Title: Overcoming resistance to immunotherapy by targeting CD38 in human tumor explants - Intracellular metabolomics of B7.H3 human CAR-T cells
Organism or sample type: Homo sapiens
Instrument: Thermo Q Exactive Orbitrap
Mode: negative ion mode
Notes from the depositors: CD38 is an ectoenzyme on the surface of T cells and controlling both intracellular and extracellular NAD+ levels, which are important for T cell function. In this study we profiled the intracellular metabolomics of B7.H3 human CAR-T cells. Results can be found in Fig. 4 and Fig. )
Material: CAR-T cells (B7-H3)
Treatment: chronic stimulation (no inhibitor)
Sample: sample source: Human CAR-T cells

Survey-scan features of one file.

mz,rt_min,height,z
301.037,5.52,2.2e5,-
244.050,5.52,1.5e5,-
181.014,5.54,1.5e5,-
231.109,5.56,2.9e5,-
232.924,5.60,9.9e5,-
292.891,5.60,3.4e5,-
174.954,5.60,1.6e5,-
228.098,5.62,2.1e5,-
232.924,5.68,1.1e6,-
370.868,5.68,4.0e5,-
94.984,5.68,1.5e5,-
130.041,5.70,1.3e6,-
147.067,5.70,1.2e6,-
135.056,5.70,1.2e6,-
134.036,5.70,1.2e6,-
120.056,5.70,1.2e6,-
186.078,5.70,1.0e6,-
198.078,5.70,1.0e6,-
200.094,5.70,1.0e6,-
150.067,5.70,1.0e6,-
189.078,5.70,1.0e6,-
162.067,5.70,9.7e5,-
202.073,5.70,9.2e5,-
165.040,5.70,9.0e5,-
173.083,5.70,8.9e5,-
172.062,5.70,8.4e5,-
177.078,5.70,8.0e5,-
108.020,5.70,7.9e5,-
121.040,5.70,7.6e5,-
146.072,5.70,7.4e5,-
187.062,5.70,7.4e5,-
184.062,5.70,7.0e5,-
160.062,5.70,6.8e5,-
216.089,5.70,6.6e5,-
82.041,5.70,6.3e5,-
160.051,5.70,6.3e5,-
214.073,5.70,6.3e5,-
201.078,5.70,6.1e5,-
210.078,5.70,6.1e5,-
161.046,5.70,5.9e5,-
105.045,5.70,5.9e5,-
225.089,5.70,5.6e5,-
144.056,5.70,5.5e5,-
124.051,5.70,5.5e5,-
119.025,5.70,5.5e5,-
158.047,5.70,5.4e5,-
91.030,5.70,5.3e5,-
173.046,5.70,5.2e5,-
166.062,5.70,4.9e5,-
185.083,5.70,4.7e5,-
212.094,5.70,4.5e5,-
228.089,5.70,4.5e5,-
199.072,5.70,4.4e5,-
90.009,5.70,4.3e5,-
164.056,5.70,4.3e5,-
116.035,5.70,4.1e5,-
191.093,5.70,4.1e5,-
178.062,5.70,4.0e5,-
243.099,5.70,3.7e5,-
196.062,5.70,3.7e5,-
174.067,5.70,3.6e5,-
146.036,5.70,3.5e5,-
164.046,5.70,3.5e5,-
164.082,5.70,3.3e5,-
241.084,5.70,3.3e5,-
208.072,5.70,3.3e5,-
125.035,5.70,3.2e5,-
133.040,5.70,3.2e5,-
199.062,5.70,3.2e5,-
95.025,5.70,3.2e5,-
237.089,5.70,3.1e5,-
92.025,5.70,3.0e5,-
110.036,5.70,2.9e5,-
226.073,5.70,2.9e5,-
242.104,5.70,2.8e5,-
144.030,5.70,2.8e5,-
97.040,5.70,2.8e5,-
169.051,5.70,2.7e5,-
224.093,5.70,2.7e5,-
267.099,5.70,2.5e5,-
194.939,5.70,2.4e5,-
223.073,5.70,2.4e5,-
176.046,5.70,2.2e5,-
127.051,5.70,2.1e5,-
244.063,5.70,1.6e5,-
294.110,5.70,1.6e5,-
213.051,5.70,1.6e5,-
204.913,5.70,1.6e5,-
188.093,5.70,1.5e5,-
294.993,5.74,8.3e5,-
198.040,5.74,6.0e5,-
301.056,5.74,1.7e5,-
293.996,5.76,2.1e5,-
294.903,5.76,1.9e5,-
273.025,5.76,1.5e5,-
307.056,5.77,3.1e5,-
300.053,5.79,1.8e5,-
334.896,5.83,1.6e5,1
400.867,5.83,1.5e5,-
132.056,5.89,1.2e6,-
145.052,5.89,1.0e6,-
121.052,5.89,8.1e5,-
148.051,5.89,7.3e5,-
163.062,5.89,6.4e5,-
171.067,5.89,6.3e5,-
157.051,5.89,5.3e5,-
136.051,5.89,4.7e5,-
159.067,5.89,4.7e5,-
175.062,5.89,3.8e5,-
111.020,5.89,3.6e5,-
130.041,5.89,3.0e5,-
186.078,5.89,3.0e5,-
150.067,5.89,2.8e5,-
91.030,5.89,2.8e5,-
108.020,5.89,2.7e5,-
147.067,5.89,2.7e5,-
202.073,5.89,2.6e5,-
198.078,5.89,2.6e5,-
173.083,5.89,2.3e5,-
149.046,5.89,1.8e5,-
344.975,5.93,2.3e5,-
171.041,5.93,2.0e5,-
206.066,5.95,4.1e5,-
154.051,5.95,2.7e5,-
267.073,5.99,2.3e5,-
146.017,6.05,2.3e5,-
112.988,6.09,3.9e5,-
90.027,6.14,1.5e5,-
148.051,6.16,1.3e6,-
171.067,6.16,1.3e6,-
109.040,6.16,1.3e6,-
232.924,6.16,1.2e6,-
163.062,6.16,1.1e6,-
159.067,6.16,1.0e6,-
157.051,6.16,1.0e6,-
133.052,6.16,9.9e5,-
122.036,6.16,8.5e5,-
136.051,6.16,7.9e5,-
187.041,6.16,7.5e5,-
175.062,6.16,7.4e5,-
118.041,6.16,7.3e5,-
108.020,6.16,6.9e5,-
134.036,6.16,6.6e5,-
135.056,6.16,6.2e5,-
147.067,6.16,6.2e5,-
189.078,6.16,5.7e5,-
130.041,6.16,5.4e5,-
120.056,6.16,5.4e5,-
150.067,6.16,4.9e5,-
162.067,6.16,4.8e5,-
124.051,6.16,4.6e5,-
198.078,6.16,4.5e5,-
202.073,6.16,4.3e5,-
186.078,6.16,4.2e5,-
173.083,6.16,4.2e5,-
160.062,6.16,4.1e5,-
187.062,6.16,4.0e5,-
161.046,6.16,3.5e5,-
172.062,6.16,3.4e5,-
216.089,6.16,3.3e5,-
121.040,6.16,3.2e5,-
200.094,6.16,3.0e5,-
310.901,6.16,2.9e5,-
201.078,6.16,2.9e5,-
292.891,6.16,2.9e5,-
149.046,6.16,2.8e5,-
166.062,6.16,2.8e5,-
184.062,6.16,2.7e5,-
105.045,6.16,2.7e5,-
90.010,6.16,2.5e5,-
214.073,6.16,2.5e5,-
160.051,6.16,2.5e5,-
210.078,6.16,2.4e5,-
185.083,6.16,2.3e5,-
158.046,6.16,2.3e5,-
225.089,6.16,2.2e5,-
119.025,6.16,2.1e5,-
191.057,6.16,1.9e5,-
152.046,6.16,1.9e5,-
217.016,6.16,1.8e5,-
275.087,6.16,1.7e5,-
196.062,6.16,1.6e5,-
188.057,6.16,1.6e5,-
243.099,6.16,1.5e5,-
338.044,6.20,3.4e5,-
390.067,6.20,2.2e5,1
177.040,6.22,2.7e5,-
226.996,6.26,1.1e6,-
112.988,6.26,7.0e5,-
71.014,6.26,6.8e5,-
381.030,6.26,1.9e5,-
172.025,6.28,7.6e5,1
301.020,6.28,6.9e5,-
189.004,6.28,5.8e5,-
203.082,6.28,5.3e5,-
163.024,6.28,4.9e5,-
243.061,6.28,3.0e5,-
355.051,6.28,3.0e5,-
390.981,6.28,2.3e5,-
353.036,6.28,1.5e5,-
